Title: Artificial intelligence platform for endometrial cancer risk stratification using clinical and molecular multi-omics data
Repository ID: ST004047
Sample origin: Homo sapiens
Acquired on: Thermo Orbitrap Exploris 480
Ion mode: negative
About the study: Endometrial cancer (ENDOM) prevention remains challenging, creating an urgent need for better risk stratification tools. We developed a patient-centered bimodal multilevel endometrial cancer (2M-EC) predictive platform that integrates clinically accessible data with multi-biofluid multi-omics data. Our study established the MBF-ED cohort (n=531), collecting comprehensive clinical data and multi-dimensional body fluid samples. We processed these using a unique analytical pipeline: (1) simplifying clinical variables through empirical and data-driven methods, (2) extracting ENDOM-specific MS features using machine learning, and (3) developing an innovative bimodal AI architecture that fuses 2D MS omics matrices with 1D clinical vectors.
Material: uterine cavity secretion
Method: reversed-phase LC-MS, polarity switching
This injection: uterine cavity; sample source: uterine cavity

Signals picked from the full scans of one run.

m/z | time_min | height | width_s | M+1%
84.724 | 10.37 | 5.8e5 | 4 | -
423.421 | 10.37 | 5.7e5 | 6 | 31
862.434 | 10.37 | 4.7e5 | 3 | 63
714.507 | 10.37 | 4.1e5 | 5 | -
598.516 | 10.38 | 2.4e6 | 5 | 49
325.311 | 10.38 | 1.9e6 | 3 | 25
893.565 | 10.38 | 1.5e6 | 7 | 48
841.579 | 10.39 | 6.2e5 | 6 | -
746.513 | 10.40 | 1.8e6 | 7 | -
493.335 | 10.40 | 1.7e6 | 5 | 31
854.496 | 10.40 | 1.6e6 | 6 | 67
870.537 | 10.40 | 9.3e5 | 5 | -
845.559 | 10.40 | 5.5e5 | 6 | -
890.585 | 10.40 | 5.0e5 | 10 | 47
115.077 | 10.41 | 3.9e6 | 3 | -
850.561 | 10.41 | 5.3e5 | 7 | -
829.534 | 10.41 | 4.1e5 | 7 | -
479.356 | 10.41 | 3.8e5 | 10 | -
840.530 | 10.42 | 1.6e6 | 8 | -
964.536 | 10.42 | 6.3e5 | 9 | 74
96.396 | 10.42 | 6.0e5 | 7 | -
790.539 | 10.43 | 3.2e6 | 10 | 42
491.341 | 10.43 | 2.3e6 | 3 | 38
788.545 | 10.43 | 1.7e6 | 21 | -
554.337 | 10.43 | 1.5e6 | 3 | 48
433.263 | 10.43 | 1.0e6 | 3 | 34
527.318 | 10.43 | 5.9e5 | 3 | -
112.986 | 10.44 | 2.1e6 | 33 | -
158.967 | 10.44 | 4.9e5 | 26 | -
720.497 | 10.46 | 2.3e6 | 4 | 46
439.379 | 10.46 | 4.9e5 | 3 | -
807.542 | 10.46 | 4.0e5 | 7 | 70
507.351 | 10.47 | 1.2e6 | 4 | 30
90.060 | 10.48 | 1.1e6 | 9 | -
96.960 | 10.49 | 3.1e6 | 11 | -
789.549 | 10.49 | 8.8e5 | 14 | -
90.171 | 10.49 | 4.9e5 | 9 | -
404.761 | 10.49 | 4.4e5 | 6 | 77
723.496 | 10.50 | 2.4e6 | 9 | 37
817.536 | 10.50 | 2.0e6 | 22 | -
736.524 | 10.50 | 1.4e6 | 5 | 48
759.565 | 10.50 | 1.0e6 | 7 | 44
659.513 | 10.50 | 5.4e5 | 5 | 36
815.563 | 10.50 | 4.3e5 | 15 | -
733.549 | 10.50 | 4.0e5 | 6 | 39
857.602 | 10.50 | 3.9e5 | 9 | 58
762.541 | 10.51 | 3.9e6 | 6 | 44
117.919 | 10.51 | 1.6e6 | 11 | -
685.528 | 10.51 | 1.4e6 | 6 | 49
743.488 | 10.51 | 5.9e5 | 7 | 48
859.526 | 10.51 | 3.7e5 | 6 | -
113.926 | 10.52 | 2.5e6 | 5 | -
112.986 | 10.52 | 1.5e6 | 5 | -
84.948 | 10.53 | 5.0e5 | 4 | -
735.520 | 10.53 | 4.0e5 | 7 | -
864.448 | 10.53 | 3.8e5 | 4 | 84
845.531 | 10.54 | 1.9e6 | 5 | 51
830.497 | 10.54 | 1.4e6 | 5 | 49
913.581 | 10.54 | 1.1e6 | 6 | 51
82.057 | 10.54 | 7.0e5 | 3 | -
838.433 | 10.54 | 6.3e5 | 3 | 57
490.357 | 10.54 | 5.2e5 | 5 | -
391.358 | 10.57 | 1.5e6 | 5 | 32
82.947 | 10.57 | 5.7e5 | 5 | -
158.984 | 10.57 | 4.4e5 | 19 | -
866.591 | 10.58 | 3.8e6 | 11 | 52
395.389 | 10.58 | 2.1e6 | 7 | 28
792.554 | 10.58 | 1.8e6 | 13 | 54
895.581 | 10.58 | 6.6e5 | 11 | 53
113.926 | 10.59 | 2.8e6 | 9 | -
795.517 | 10.60 | 3.5e6 | 13 | 47
762.505 | 10.60 | 4.7e5 | 16 | -
236.105 | 10.60 | 4.7e5 | 13 | -
892.606 | 10.60 | 3.8e5 | 14 | -
846.560 | 10.61 | 8.4e5 | 9 | -
821.528 | 10.62 | 2.5e6 | 11 | 46
117.919 | 10.63 | 1.5e6 | 7 | -
93.729 | 10.63 | 1.1e6 | 11 | -
857.517 | 10.63 | 6.1e5 | 9 | 70
93.840 | 10.63 | 5.0e5 | 10 | -
96.960 | 10.64 | 3.3e6 | 5 | -
818.534 | 10.64 | 1.3e6 | 20 | -
383.353 | 10.64 | 1.3e6 | 6 | 32
940.537 | 10.64 | 1.0e6 | 11 | -
907.534 | 10.65 | 5.2e5 | 7 | 61
851.558 | 10.65 | 4.5e5 | 11 | -
816.531 | 10.66 | 2.9e6 | 10 | -
93.398 | 10.66 | 6.9e5 | 9 | -
824.543 | 10.66 | 3.7e5 | 12 | -
760.513 | 10.67 | 1.1e6 | 9 | 44
941.540 | 10.67 | 7.0e5 | 11 | 34
162.982 | 10.67 | 5.3e5 | 20 | -
115.915 | 10.67 | 3.9e5 | 11 | -
871.574 | 10.69 | 6.6e5 | 7 | -
175.889 | 10.69 | 3.9e5 | 21 | -
353.342 | 10.70 | 1.5e6 | 5 | 29
100.938 | 10.70 | 7.4e5 | 11 | -
806.497 | 10.70 | 6.8e5 | 5 | 37
158.987 | 10.70 | 4.3e5 | 20 | -
786.529 | 10.71 | 3.3e6 | 9 | 44
